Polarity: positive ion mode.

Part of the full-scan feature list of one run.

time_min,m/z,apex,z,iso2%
4.90,185.995,2.0e1,-,-
4.90,465.110,6.1e0,-,-
4.90,386.128,1.9e1,-,-
4.90,578.040,1.4e1,-,-
4.90,169.977,1.1e1,-,-
4.91,851.266,1.9e1,-,-
4.92,709.104,1.2e1,-,-
4.93,139.024,5.1e0,-,-
4.94,677.220,3.3e1,-,-
4.94,207.066,3.3e1,-,-
4.94,225.081,2.1e1,-,-
4.94,366.213,1.1e1,-,-
4.96,100.511,1.3e1,-,-
4.96,158.011,9.1e0,-,-
4.96,186.964,2.7e1,-,-
4.96,495.132,2.0e1,-,-
4.97,177.060,1.1e1,-,-
4.98,111.527,5.1e0,-,-
4.99,182.986,2.7e1,-,-
4.99,115.963,1.1e1,-,-
5.01,803.211,1.3e1,-,-
5.01,102.094,2.6e1,-,-
5.01,169.985,2.2e1,-,-
5.01,510.226,2.1e1,-,-
5.02,171.996,1.2e1,-,-
5.02,117.962,9.1e0,-,-
5.02,693.097,8.5e0,-,-
5.03,159.971,8.1e0,-,-
5.04,145.933,1.1e1,-,-
5.04,565.173,1.1e1,-,-
5.07,182.990,1.7e1,-,-
5.07,569.828,1.5e1,-,-
5.07,112.968,6.8e0,-,-
5.07,140.997,6.1e0,-,-
5.09,114.983,1.0e1,-,-
5.11,467.056,5.1e0,-,-
5.12,139.970,1.3e1,-,-
5.12,169.979,1.2e1,-,-
5.12,112.520,5.1e0,-,-
5.12,743.212,2.6e1,-,-
5.12,111.985,1.9e1,-,-
5.12,158.009,1.1e1,-,-
5.13,552.259,3.2e1,-,-
5.13,569.193,2.7e1,-,-
5.13,570.187,1.6e1,-,-
5.15,803.217,2.0e1,-,-
5.16,788.211,9.2e0,-,-
5.17,799.169,3.2e1,-,-
5.17,112.019,2.0e1,-,-
5.18,655.192,2.1e1,-,-
5.19,550.241,2.1e1,-,-
5.20,503.192,2.0e1,-,-
5.20,110.023,1.7e1,-,-
5.20,153.008,6.4e0,-,-
5.22,158.010,1.0e1,-,-
5.23,201.014,3.1e1,-,-
5.23,115.971,1.6e1,-,-
5.23,169.982,1.6e1,-,-
5.23,112.962,9.1e0,-,-
5.24,186.961,2.7e1,-,-
5.24,263.979,1.9e1,-,-
5.25,185.986,2.3e1,-,-
5.25,857.178,1.1e1,-,-
5.25,114.974,7.1e0,-,-
5.26,891.191,3.4e1,-,-
5.27,142.968,8.1e0,-,-
5.28,593.058,2.5e1,-,-
5.29,522.249,3.4e1,-,-
5.29,110.019,1.8e1,-,-
5.29,1050.147,5.1e0,-,-
5.29,354.096,3.7e1,-,-
5.29,731.249,1.1e1,-,-
5.29,383.140,1.0e1,-,-
5.30,525.131,3.4e1,-,-
5.30,587.063,8.1e0,-,-
5.31,999.239,2.5e1,-,-
5.32,184.988,9.1e0,-,-
5.32,1000.221,8.4e0,-,-
5.32,153.008,5.1e0,-,-
5.33,112.961,8.1e0,-,-
5.34,351.077,1.9e1,-,-
5.35,112.016,2.7e1,-,-
5.35,133.102,2.5e1,-,-
5.35,100.513,1.4e1,-,-
5.38,331.094,1.7e1,-,-
5.39,837.258,1.3e1,-,-
5.39,201.014,3.3e1,-,-
5.39,186.959,2.5e1,-,-
5.39,100.014,4.1e0,-,-
5.40,111.984,2.3e1,-,-
5.41,102.094,2.9e1,-,-
5.41,182.985,2.8e1,-,-
5.41,112.968,1.2e1,-,-
5.41,171.992,1.0e1,-,-
5.42,110.022,1.8e1,-,-
5.42,449.112,1.5e1,-,-
5.43,143.967,1.5e1,-,-
5.44,111.523,9.1e0,-,-
5.44,149.956,7.1e0,-,-
5.45,186.964,3.3e1,-,-
5.45,495.118,5.1e0,-,-
5.48,102.096,2.8e1,-,-
5.48,110.019,1.8e1,-,-
5.49,100.512,1.8e1,-,-
5.49,114.971,1.2e1,-,-
5.50,117.957,6.3e0,-,-
5.51,737.218,1.7e1,-,-
5.52,169.988,1.2e1,-,-
5.52,140.992,6.9e0,-,-
5.56,557.170,4.5e1,-,-
5.56,182.985,2.6e1,-,-
5.57,149.954,8.1e0,-,-
5.58,159.976,1.2e1,-,-
5.59,115.971,1.5e1,-,-
5.61,142.966,1.7e1,-,-
5.61,787.203,4.3e0,-,-
5.61,111.522,1.1e1,-,-
5.62,112.966,1.1e1,-,-
5.63,115.966,2.1e1,-,-
5.64,158.007,1.2e1,-,-
5.64,114.973,7.4e0,-,-
5.65,201.010,3.2e1,-,-
5.65,771.211,7.1e0,-,-
5.65,112.517,5.1e0,-,-
5.66,169.981,1.9e1,-,-
5.66,102.511,4.1e0,-,-
5.67,151.955,5.1e0,-,-
5.67,186.966,3.0e1,-,-
5.67,112.018,2.8e1,-,-
5.68,139.994,9.7e0,-,-
5.70,165.988,7.1e0,-,-
5.71,139.966,1.3e1,-,-
5.72,155.002,3.8e1,-,-
5.72,236.180,7.1e0,-,-
5.72,186.962,3.2e1,-,-
5.72,142.962,1.1e1,-,-
5.73,158.009,7.5e0,-,-
5.74,771.227,4.4e1,-,-
5.75,213.154,4.5e1,-,-
5.75,772.216,1.7e1,-,-
5.75,117.954,1.1e1,-,-
5.76,155.006,3.7e1,-,-
5.79,169.975,1.1e1,-,-
5.80,115.968,1.8e1,-,-
5.80,493.136,1.6e1,-,-
5.82,100.509,1.3e1,-,-
5.82,149.958,9.1e0,-,-
5.83,559.177,1.9e1,-,-
5.83,754.261,1.4e1,-,-
5.83,139.972,1.7e1,-,-
5.84,145.935,9.4e0,-,-
5.84,156.966,6.1e0,-,-
5.84,371.137,5.1e0,-,-
5.86,201.015,2.7e1,-,-
5.86,787.285,8.1e0,-,-
5.87,114.979,1.2e1,-,-
5.87,111.522,8.8e0,-,-
5.88,165.986,7.3e0,-,-
5.89,110.521,5.1e0,-,-
5.91,237.965,3.6e1,-,-
5.91,139.042,3.4e1,-,-
5.91,515.249,2.5e1,-,-
5.92,140.969,7.1e0,-,-
5.92,158.007,5.1e0,-,-
5.93,1137.400,5.0e0,-,-
5.94,718.197,8.1e0,-,-
5.94,1461.305,1.4e1,-,-
5.94,311.139,7.1e0,-,-
5.96,102.095,2.4e1,-,-
5.96,111.517,9.1e0,-,-
5.97,169.983,2.5e1,-,-
5.98,155.002,4.3e1,-,-
5.98,110.020,2.1e1,-,-
5.98,185.990,1.9e1,-,-
5.98,687.212,1.4e1,-,-
6.00,719.258,5.1e0,-,-
6.01,177.057,5.1e0,-,-
6.02,100.513,2.0e1,-,-
6.02,111.987,1.9e1,-,-
6.02,236.939,9.1e0,-,-
6.03,112.964,8.7e0,-,-
6.05,631.177,1.5e1,-,-
6.06,112.019,2.7e1,-,-
6.07,114.974,9.1e0,-,-
6.07,1462.513,4.1e0,-,-
6.09,527.160,1.7e1,-,-
6.09,258.893,8.1e0,-,-
6.09,117.959,6.0e0,-,-
6.10,827.272,8.1e0,-,-
6.10,140.997,6.8e0,-,-
6.11,672.220,8.3e0,-,-
6.13,102.094,3.1e1,-,-
6.14,241.890,1.1e1,-,-
6.15,155.004,3.9e1,-,-
6.15,142.969,1.5e1,-,-
6.16,125.972,5.1e0,-,-
6.18,113.021,6.1e0,-,-
6.19,201.012,3.3e1,-,-
6.20,159.971,1.4e1,-,-
6.20,143.969,1.2e1,-,-
6.21,185.988,2.1e1,-,-
6.21,241.891,1.7e1,-,-
6.21,100.016,4.1e0,-,-
6.22,182.992,2.8e1,-,-
6.22,184.985,1.1e1,-,-
6.22,479.136,8.1e0,-,-
6.23,111.523,1.1e1,-,-
6.24,186.963,4.3e1,-,-
6.24,112.020,3.1e1,-,-
6.24,258.886,5.2e0,-,-
6.25,169.980,1.7e1,-,-
6.27,201.009,2.5e1,-,-
6.27,102.015,7.1e0,-,-
6.28,182.988,2.8e1,-,-
6.29,197.161,2.2e1,-,-
6.29,161.136,1.9e1,-,-
6.30,179.148,4.1e1,-,-
6.30,143.967,9.4e0,-,-
6.31,111.986,2.4e1,-,-
6.31,112.962,1.0e1,-,-
6.31,112.517,6.1e0,-,-
6.32,171.998,9.1e0,-,-
6.33,201.009,2.5e1,-,-
6.33,110.022,2.2e1,-,-
6.33,159.969,1.2e1,-,-
6.33,157.998,5.1e0,-,-
6.33,669.186,2.9e1,-,-
6.33,115.972,1.5e1,-,-
6.33,102.035,5.1e0,-,-
6.34,112.020,2.7e1,-,-
6.34,344.211,9.0e0,-,-
6.36,100.014,6.1e0,-,-
6.37,201.015,2.8e1,-,-
6.38,810.281,3.9e1,-,-
6.38,806.207,2.2e1,-,-
6.38,417.087,2.2e1,-,-
6.38,817.200,2.1e1,-,-
6.38,656.114,1.2e1,-,-
6.38,556.158,4.4e1,-,-
6.38,832.143,2.9e1,-,-
6.38,177.060,2.8e1,-,-
6.38,878.133,8.0e0,-,-
6.39,833.159,2.3e1,-,-
6.39,875.193,2.1e1,-,-
6.39,657.100,1.2e1,-,-
6.39,149.958,1.0e1,-,-
6.39,877.124,6.1e0,-,-
6.39,208.952,5.1e0,-,-
6.40,418.089,2.1e1,-,-
6.41,158.006,7.5e0,-,-
6.41,763.459,7.1e0,-,-
6.44,114.972,1.1e1,-,-
6.46,321.197,5.0e0,-,-
6.47,107.073,6.1e0,-,-
6.48,112.966,1.5e1,-,-
6.48,895.274,5.1e0,-,-
6.49,182.991,4.2e1,-,-
6.49,156.987,8.1e0,-,-
6.50,405.112,8.1e0,-,-
6.53,241.893,1.5e1,-,-
6.54,125.973,4.8e0,-,-
6.55,112.019,3.2e1,-,-
6.55,111.986,2.3e1,-,-
6.55,143.968,1.2e1,-,-
6.55,126.970,7.1e0,-,-
6.55,102.008,5.1e0,-,-
6.56,111.517,8.1e0,-,-
6.58,141.001,7.0e0,-,-
6.59,110.525,6.1e0,-,-
6.59,156.973,6.1e0,-,-
6.60,301.265,7.1e0,-,-
6.60,117.963,1.1e1,-,-
6.61,201.013,3.5e1,-,-
6.61,158.003,1.4e1,-,-
6.62,145.961,6.1e0,-,-
6.63,143.958,1.1e1,-,-
6.64,130.006,6.1e0,-,-
6.65,112.523,5.1e0,-,-
6.68,102.095,3.1e1,-,-
6.68,159.970,1.4e1,-,-
6.68,801.296,6.1e0,-,-
6.69,142.973,1.5e1,-,-
6.71,156.966,5.1e0,-,-
6.72,185.991,2.0e1,-,-
6.72,843.213,4.1e0,-,-
6.74,114.976,1.1e1,-,-
6.74,130.011,8.1e0,-,-
6.74,126.953,6.4e0,-,-
6.74,408.810,5.0e0,-,-
6.77,155.000,4.4e1,-,-
6.78,111.525,1.3e1,-,-
6.80,102.093,2.9e1,-,-
6.80,877.240,6.1e0,-,-
6.81,113.018,7.1e0,-,-
6.82,169.978,2.2e1,-,-
6.82,141.004,9.1e0,-,-
6.82,241.891,1.7e1,-,-
6.84,112.018,3.9e1,-,-
6.84,115.971,1.5e1,-,-
6.84,661.162,5.0e0,-,-
6.85,184.985,1.3e1,-,-
6.85,158.008,1.2e1,-,-
6.86,159.969,1.5e1,-,-
6.87,140.967,6.1e0,-,-
6.87,126.963,6.1e0,-,-
6.87,100.008,6.1e0,-,-
6.89,113.021,6.1e0,-,-
6.91,147.970,6.1e0,-,-
6.91,124.961,4.1e0,-,-
6.92,185.993,2.2e1,-,-
6.93,186.963,3.8e1,-,-
6.94,155.003,4.3e1,-,-
6.94,184.995,8.4e0,-,-
6.94,117.960,7.1e0,-,-
6.95,143.965,1.5e1,-,-
6.95,139.970,1.1e1,-,-
6.95,149.954,1.0e1,-,-
6.97,102.095,2.6e1,-,-
6.97,243.891,5.1e0,-,-
6.98,497.148,2.8e1,-,-
6.98,153.014,9.1e0,-,-
6.98,114.975,8.4e0,-,-
7.00,117.968,7.1e0,-,-
7.01,241.889,1.7e1,-,-
7.02,141.003,5.1e0,-,-
7.03,185.988,1.8e1,-,-
7.03,111.522,1.2e1,-,-
7.03,127.969,5.1e0,-,-
7.04,208.948,7.1e0,-,-
7.05,140.954,8.1e0,-,-
7.05,236.946,5.2e0,-,-
7.06,111.987,2.8e1,-,-
7.06,303.888,8.1e0,-,-
7.08,169.982,1.6e1,-,-
7.08,126.969,1.0e1,-,-
7.09,107.071,7.4e0,-,-
7.09,113.017,5.9e0,-,-
7.09,130.008,6.1e0,-,-
7.10,155.006,3.7e1,-,-
7.10,185.993,1.9e1,-,-
7.10,117.965,1.2e1,-,-
7.10,645.293,6.1e0,-,-
7.11,267.067,1.9e1,-,-
7.12,360.286,2.1e1,-,-
7.12,269.084,7.1e0,-,-
7.13,712.379,1.6e1,-,-
7.13,159.121,1.2e1,-,-
7.14,177.132,1.6e1,-,-
7.15,115.967,1.8e1,-,-
7.15,163.041,1.0e1,-,-
7.15,165.994,6.1e0,-,-
7.16,142.965,1.6e1,-,-
7.17,268.057,5.1e0,-,-
7.18,171.996,1.4e1,-,-
7.18,112.965,9.1e0,-,-
7.19,111.526,1.0e1,-,-
7.20,182.983,2.9e1,-,-
7.20,185.991,1.7e1,-,-
7.20,235.179,5.1e0,-,-
7.20,112.018,2.5e1,-,-
7.20,311.231,6.1e0,-,-
7.20,117.936,5.1e0,-,-
7.21,184.987,1.3e1,-,-
7.23,241.887,1.2e1,-,-
7.23,114.975,9.4e0,-,-
7.23,165.991,7.1e0,-,-
7.24,185.983,1.9e1,-,-
7.25,156.982,1.3e1,-,-
7.25,100.015,7.1e0,-,-
7.26,110.020,3.0e1,-,-
7.26,659.133,1.2e1,-,-
7.27,143.959,1.1e1,-,-
7.28,159.970,1.2e1,-,-
7.29,186.962,3.7e1,-,-
7.30,100.512,1.8e1,-,-
7.31,142.963,1.2e1,-,-
7.31,117.972,6.4e0,-,-
7.31,102.095,2.4e1,-,-
7.31,140.995,1.1e1,-,-
7.31,151.948,5.1e0,-,-
7.33,226.188,9.1e0,-,-
7.35,111.524,9.1e0,-,-
7.36,185.992,1.7e1,-,-
7.36,102.016,7.4e0,-,-
7.37,114.973,1.1e1,-,-
7.39,111.984,2.4e1,-,-
7.39,115.972,1.6e1,-,-
7.41,112.017,3.3e1,-,-
7.41,171.996,1.3e1,-,-
7.42,155.002,4.5e1,-,-
7.42,182.987,3.7e1,-,-
7.42,142.971,1.8e1,-,-
7.42,139.963,8.1e0,-,-
7.42,110.519,8.1e0,-,-
7.42,241.884,1.4e1,-,-
7.42,156.970,9.1e0,-,-
7.42,243.893,8.1e0,-,-
7.43,185.982,1.9e1,-,-
7.43,111.522,1.1e1,-,-
7.43,130.008,5.1e0,-,-
